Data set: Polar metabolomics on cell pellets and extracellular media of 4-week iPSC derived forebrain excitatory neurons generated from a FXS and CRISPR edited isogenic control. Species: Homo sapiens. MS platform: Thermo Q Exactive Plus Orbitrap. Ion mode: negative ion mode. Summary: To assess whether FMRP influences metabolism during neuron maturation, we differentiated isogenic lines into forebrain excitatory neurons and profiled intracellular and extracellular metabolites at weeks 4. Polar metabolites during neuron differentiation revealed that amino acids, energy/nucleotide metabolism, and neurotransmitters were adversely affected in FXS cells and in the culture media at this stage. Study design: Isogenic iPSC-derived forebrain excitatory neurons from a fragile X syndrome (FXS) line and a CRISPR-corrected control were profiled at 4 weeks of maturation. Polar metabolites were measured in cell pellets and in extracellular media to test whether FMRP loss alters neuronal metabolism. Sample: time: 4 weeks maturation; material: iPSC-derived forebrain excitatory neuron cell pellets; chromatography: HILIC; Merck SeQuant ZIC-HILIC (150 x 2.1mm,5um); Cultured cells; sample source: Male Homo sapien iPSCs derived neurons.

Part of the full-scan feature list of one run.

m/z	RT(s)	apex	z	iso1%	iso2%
199.081	339	2.5e5	-	-	-
285.111	339	2.4e5	-	-	-
129.045	339	2.3e5	-	-	-
248.079	339	2.3e5	-	-	-
134.059	339	2.3e5	-	-	-
233.104	339	2.3e5	-	-	-
205.109	339	2.2e5	-	-	-
292.132	339	2.2e5	-	-	-
160.087	339	2.1e5	-	-	-
192.041	339	2.0e5	-	-	-
215.105	339	2.0e5	-	-	-
178.081	339	2.0e5	-	-	-
245.116	339	2.0e5	-	-	-
248.115	339	1.9e5	-	-	-
168.077	339	1.9e5	-	-	-
272.116	339	1.9e5	-	-	-
260.115	339	1.9e5	-	-	-
217.109	339	1.9e5	-	-	-
148.070	339	1.8e5	-	-	-
225.089	339	1.2e6	-	-	-
228.089	339	1.0e6	1	17	-
243.100	339	7.8e5	1	5	21
230.105	339	6.9e5	-	-	-
255.100	339	6.2e5	1	19	-
229.084	339	6.2e5	-	-	-
232.084	339	6.0e5	-	-	-
226.073	339	5.9e5	-	-	-
239.105	339	5.8e5	-	-	-
224.094	339	5.7e5	1	7	-
252.100	339	4.9e5	-	-	-
253.085	339	4.8e5	-	-	-
230.068	339	4.5e5	-	-	-
264.100	339	4.4e5	-	-	-
223.073	339	4.2e5	-	-	-
226.110	339	3.2e5	-	-	-
257.115	339	3.1e5	-	-	-
258.100	339	3.0e5	-	-	-
278.116	339	2.9e5	1	11	-
222.078	339	2.8e5	-	-	-
256.084	339	2.8e5	-	-	-
